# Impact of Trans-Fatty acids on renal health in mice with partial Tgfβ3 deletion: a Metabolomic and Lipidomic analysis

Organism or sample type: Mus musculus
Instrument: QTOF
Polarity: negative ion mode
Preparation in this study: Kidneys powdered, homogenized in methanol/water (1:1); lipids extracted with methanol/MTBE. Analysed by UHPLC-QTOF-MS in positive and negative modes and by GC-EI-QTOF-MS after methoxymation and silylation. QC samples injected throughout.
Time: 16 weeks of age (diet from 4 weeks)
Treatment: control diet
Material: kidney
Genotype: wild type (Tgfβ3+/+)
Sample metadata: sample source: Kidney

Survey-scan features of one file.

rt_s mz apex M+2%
884 1008.464 1.0e3 -
885 797.528 1.7e3 -
885 896.452 1.2e3 -
885 979.524 1.1e3 -
885 941.524 1.1e3 -
887 902.586 1.5e3 -
887 158.979 1.0e3 -
888 816.574 3.3e3 -
888 158.991 1.1e3 -
888 1121.450 1.0e3 -
888 844.524 1.0e3 -
889 841.580 2.1e3 -
890 796.524 2.3e3 -
890 852.478 1.2e3 -
890 1004.043 1.1e3 -
891 1030.473 2.2e3 -
891 1016.499 2.1e3 -
891 1053.464 1.9e3 -
891 989.478 1.2e3 -
892 1052.462 1.8e3 -
892 1015.522 1.4e3 -
892 899.462 1.0e3 -
894 858.492 3.3e3 -
894 853.465 1.2e3 -
894 884.493 1.2e3 -
895 935.432 1.4e3 -
895 988.483 1.4e3 -
896 862.452 1.1e3 -
897 1021.520 2.3e3 -
897 936.432 1.6e3 -
898 973.555 2.2e3 -
899 983.518 2.7e3 -
899 785.515 1.2e3 -
900 1014.531 2.5e3 -
900 786.562 1.4e3 -
900 492.970 1.1e3 -
900 1095.493 1.0e3 -
902 984.499 3.8e3 -
902 745.555 2.1e3 -
903 801.612 2.5e3 -
903 966.536 1.8e3 -
903 700.523 1.7e3 -
903 856.547 1.6e3 -
904 950.507 2.6e3 83
904 1050.500 2.0e3 -
904 1040.537 1.1e3 -
905 981.521 3.4e3 -
905 940.549 2.3e3 -
905 821.556 1.4e3 -
905 1018.497 1.4e3 -
905 948.579 1.0e3 -
906 972.554 3.3e3 -
906 999.534 1.3e3 -
906 1023.507 1.2e3 -
907 1009.539 1.1e3 -
908 923.629 1.9e3 -
908 751.458 1.6e3 -
908 934.523 1.4e3 -
908 882.608 1.3e3 -
909 770.382 1.6e3 54
909 964.135 1.5e3 -
911 985.511 1.7e3 -
911 780.411 1.4e3 -
912 908.504 3.8e3 -
913 985.461 2.4e3 -
913 980.128 1.3e3 -
913 870.498 1.2e3 -
913 970.482 1.1e3 -
913 295.990 1.1e3 -
914 986.453 2.6e3 -
914 709.462 1.8e3 -
914 963.138 1.7e3 -
914 903.480 1.7e3 -
914 902.491 1.5e3 -
914 967.105 1.2e3 -
914 872.451 1.1e3 -
914 96.939 1.1e3 -
914 894.083 1.0e3 -
915 1140.761 1.7e3 -
915 420.844 1.1e3 -
915 128.997 1.0e3 -
916 158.986 1.4e3 -
916 252.996 1.3e3 -
916 976.493 1.2e3 -
916 988.458 1.2e3 -
916 150.009 1.0e3 -
916 262.861 1.0e3 -
917 610.541 3.4e3 -
917 126.936 1.2e3 -
917 968.103 1.1e3 -
917 460.001 1.1e3 -
917 123.005 1.1e3 -
918 949.155 1.2e3 -
918 122.931 1.2e3 -
918 1054.444 1.1e3 -
918 94.917 1.1e3 -
919 1004.044 2.9e3 -
919 1027.535 1.2e3 -
919 608.038 1.2e3 -
920 1027.049 1.2e3 -
920 166.866 1.1e3 -
921 979.129 2.3e3 -
921 373.956 1.9e3 -
921 181.927 1.3e3 -
921 295.992 1.1e3 -
922 292.983 3.1e3 -
922 127.870 3.0e3 -
922 857.517 1.8e3 -
922 928.566 1.6e3 -
922 1036.146 1.2e3 -
923 884.505 1.6e3 -
923 819.623 1.1e3 -
924 894.462 3.5e3 -
924 893.453 2.2e3 -
925 856.515 2.9e3 -
925 674.512 2.6e3 -
925 1003.452 1.6e3 -
925 934.459 1.6e3 -
925 166.994 1.2e3 -
925 827.624 1.1e3 -
927 1030.701 2.2e3 -
927 1004.457 2.0e3 61
927 988.484 1.3e3 -
927 331.983 1.1e3 -
928 926.510 3.4e3 -
928 930.579 2.5e3 -
928 941.473 1.7e3 -
928 1008.535 1.4e3 -
928 962.459 1.2e3 -
928 994.497 1.1e3 -
929 920.486 1.9e3 -
929 955.547 1.6e3 -
929 890.468 1.5e3 53
931 910.458 3.7e3 -
931 956.456 2.9e3 26
931 426.968 2.1e3 -
931 297.047 1.7e3 -
931 1023.441 1.6e3 -
931 762.548 1.5e3 -
931 442.973 1.4e3 -
931 373.045 1.3e3 -
931 986.482 1.2e3 -
931 1024.520 1.2e3 -
931 1014.057 1.1e3 -
932 1014.557 2.1e3 -
933 888.469 2.9e3 -
933 353.202 2.1e3 -
933 887.464 2.1e3 -
933 299.027 1.8e3 -
933 1037.559 1.1e3 -
934 955.453 3.8e3 -
934 880.520 1.8e3 -
934 313.078 1.7e3 -
934 241.058 1.6e3 -
935 925.511 1.6e3 -
935 933.455 1.2e3 -
936 900.508 3.8e3 -
936 914.528 3.4e3 -
936 982.459 2.9e3 49
936 866.464 2.7e3 27
936 1025.452 1.7e3 -
936 971.508 1.5e3 -
936 283.264 1.2e3 -
936 1534.086 1.1e3 -
937 902.439 2.9e3 48
937 929.510 2.8e3 -
937 943.486 2.4e3 -
937 909.456 2.3e3 -
937 303.233 2.1e3 -
937 876.514 1.8e3 -
937 851.514 1.6e3 -
937 225.006 1.4e3 -
937 431.977 1.4e3 -
937 920.474 1.3e3 -
937 901.434 1.3e3 -
937 948.506 1.1e3 -
938 953.472 3.3e3 -
938 964.483 2.1e3 -
938 481.973 1.0e3 -
938 957.538 1.0e3 -
939 928.514 2.3e3 -
939 1048.441 2.0e3 -
939 915.531 1.9e3 -
939 874.517 1.3e3 -
939 895.945 1.1e3 -
939 881.521 1.1e3 -
940 1047.437 1.5e3 -
940 1060.405 1.0e3 -
941 902.597 1.6e3 -
941 988.692 1.6e3 -
942 864.511 2.7e3 -
942 473.283 2.1e3 -
942 751.475 1.5e3 -
942 1026.456 1.3e3 -
942 74.991 1.0e3 -
943 777.473 1.9e3 -
943 970.500 1.9e3 -
943 1029.398 1.3e3 -
943 798.540 1.1e3 -
944 1049.446 1.2e3 -
945 240.061 2.2e3 -
945 746.383 1.2e3 -
945 531.970 1.0e3 -
946 978.518 1.2e3 -
946 786.369 1.1e3 -
947 806.427 2.4e3 -
947 976.521 1.4e3 -
947 1050.449 1.3e3 -
947 756.413 1.2e3 -
947 168.989 1.1e3 -
948 796.398 2.5e3 47
948 1032.476 1.2e3 -
949 110.980 1.9e3 -
949 761.575 1.8e3 -
949 792.447 1.1e3 -
950 762.557 1.6e3 -
950 815.597 1.3e3 -
950 982.512 1.1e3 -
951 164.895 1.0e3 -
953 966.561 1.4e3 53
953 844.560 1.4e3 -
953 1068.508 1.1e3 78
953 128.997 1.0e3 -
954 1014.708 2.7e3 -
954 1031.537 2.2e3 -
954 991.566 1.2e3 -
954 202.930 1.0e3 -
955 636.556 1.6e3 -
956 1000.521 2.2e3 86
956 816.553 2.1e3 -
957 809.609 2.5e3 -
957 845.452 1.2e3 -
958 899.578 3.6e3 -
958 158.987 1.7e3 -
958 1003.526 1.1e3 -
958 984.536 1.1e3 -
959 846.456 1.4e3 56
960 105.014 2.2e3 -
960 963.141 1.7e3 -
960 978.449 1.2e3 -
961 904.112 2.7e3 -
961 1007.537 1.3e3 -
961 397.227 1.2e3 -
962 253.919 2.8e3 -
962 990.565 1.9e3 -
962 865.587 1.2e3 -
963 166.994 1.1e3 -
964 719.543 1.2e3 -
964 915.572 1.0e3 -
964 129.936 1.0e3 -
965 853.642 3.0e3 -
965 828.095 2.9e3 -
965 830.426 2.6e3 -
965 820.398 2.6e3 52
965 801.473 1.3e3 -
965 812.368 1.2e3 -
966 818.586 2.8e3 -
966 756.075 1.7e3 -
966 810.370 1.5e3 -
966 930.647 1.1e3 -
967 718.539 2.5e3 -
967 158.978 1.8e3 -
967 158.990 1.5e3 -
967 888.119 1.4e3 -
967 869.566 1.2e3 -
968 851.568 1.6e3 -
968 703.544 1.6e3 -
968 301.932 1.0e3 -
969 871.574 2.6e3 -
969 129.867 1.1e3 -
970 1042.670 1.7e3 -
970 819.590 1.5e3 -
970 239.904 1.1e3 -
971 198.966 1.0e3 -
973 739.496 1.4e3 -
973 819.535 1.2e3 -
973 831.093 1.1e3 -
974 770.562 3.6e3 -
974 727.475 3.1e3 -
974 1028.058 2.4e3 -
974 725.480 1.4e3 -
974 905.590 1.1e3 -
975 768.448 3.0e3 -
975 871.604 2.0e3 -
975 980.129 1.5e3 -
975 948.581 1.4e3 -
975 221.975 1.2e3 -
975 807.429 1.1e3 -
976 796.397 2.6e3 -
976 128.997 1.2e3 -
976 751.475 1.1e3 -
976 792.448 1.0e3 -
977 758.419 2.3e3 46
977 777.474 1.5e3 -
977 786.370 1.4e3 -
977 788.369 1.1e3 -
979 1152.761 1.6e3 -
979 872.613 1.2e3 -
979 180.918 1.0e3 -
980 979.130 2.7e3 -
980 826.640 1.8e3 -
981 913.579 2.9e3 -
982 948.156 1.5e3 -
982 888.677 1.1e3 -
982 1032.719 1.0e3 -
983 962.140 2.1e3 -
983 978.510 1.4e3 -
984 987.459 1.6e3 -
985 922.477 2.5e3 -
985 988.462 2.4e3 48
985 860.542 2.3e3 -
985 890.589 1.4e3 -
985 164.895 1.1e3 -
986 910.518 3.3e3 29
986 921.476 2.5e3 -
986 874.579 2.2e3 -
986 967.104 1.8e3 -
986 905.496 1.4e3 -
986 904.502 1.3e3 -
986 149.907 1.2e3 -
986 937.499 1.0e3 -
987 1175.774 2.9e3 36
987 948.590 1.4e3 -
987 938.497 1.3e3 -
987 1056.447 1.1e3 -
988 266.151 1.4e3 -
988 924.482 1.3e3 -
989 180.919 1.2e3 -
990 895.945 1.2e3 -
990 936.525 1.1e3 -
991 846.667 3.6e3 21
991 762.537 1.5e3 -
991 99.945 1.3e3 -
992 937.479 1.3e3 -
992 848.542 1.3e3 -
992 955.515 1.0e3 -
994 158.989 1.6e3 -
994 875.581 1.2e3 -
995 894.083 1.2e3 -
995 1032.450 1.1e3 -
995 932.520 1.0e3 -
996 199.900 2.3e3 -
996 900.484 1.7e3 -
996 747.563 1.1e3 -
996 128.997 1.1e3 -
997 886.525 3.4e3 -
997 964.461 2.4e3 55
997 852.655 1.6e3 -
997 954.514 1.5e3 -
997 248.966 1.1e3 -
998 990.708 1.6e3 -
998 963.459 1.5e3 -
998 880.507 1.4e3 -
998 142.897 1.2e3 -
999 924.587 1.9e3 -
999 881.499 1.4e3 -
999 739.372 1.1e3 -
1002 218.868 2.1e3 -
1002 824.546 1.6e3 -
1002 740.367 1.5e3 -
1003 729.473 1.9e3 -
1003 858.527 1.0e3 -
1004 748.398 3.2e3 -
1004 703.476 1.1e3 -
1005 904.616 2.9e3 47
1005 738.369 2.4e3 -
1005 758.426 2.1e3 -
1006 844.646 2.5e3 -
1006 765.512 1.2e3 -
1006 751.495 1.0e3 -
1007 800.558 2.0e3 -
1007 750.398 1.6e3 -
1007 749.401 1.4e3 -
1007 327.184 1.3e3 -
1007 798.646 1.1e3 -
1008 874.602 3.3e3 35
1008 728.555 2.1e3 -
1008 872.681 1.3e3 -
1008 754.563 1.3e3 -
1008 822.414 1.2e3 -
1008 1168.791 1.2e3 -
1008 177.956 1.1e3 -
1008 759.430 1.1e3 -
1008 164.895 1.0e3 -
1009 753.490 3.0e3 -
1009 794.463 2.7e3 -
1009 784.434 2.6e3 44
1010 688.588 2.5e3 -
1010 791.386 2.0e3 -
1010 158.989 2.0e3 -
1010 986.713 1.4e3 -
1010 787.525 1.3e3 -
1010 801.562 1.3e3 -
1010 188.948 1.0e3 -
1011 868.607 2.0e3 -
1011 142.897 1.0e3 -
1012 876.676 2.5e3 -
1012 198.893 1.1e3 -
1012 845.610 1.0e3 -
1013 1017.727 1.1e3 -
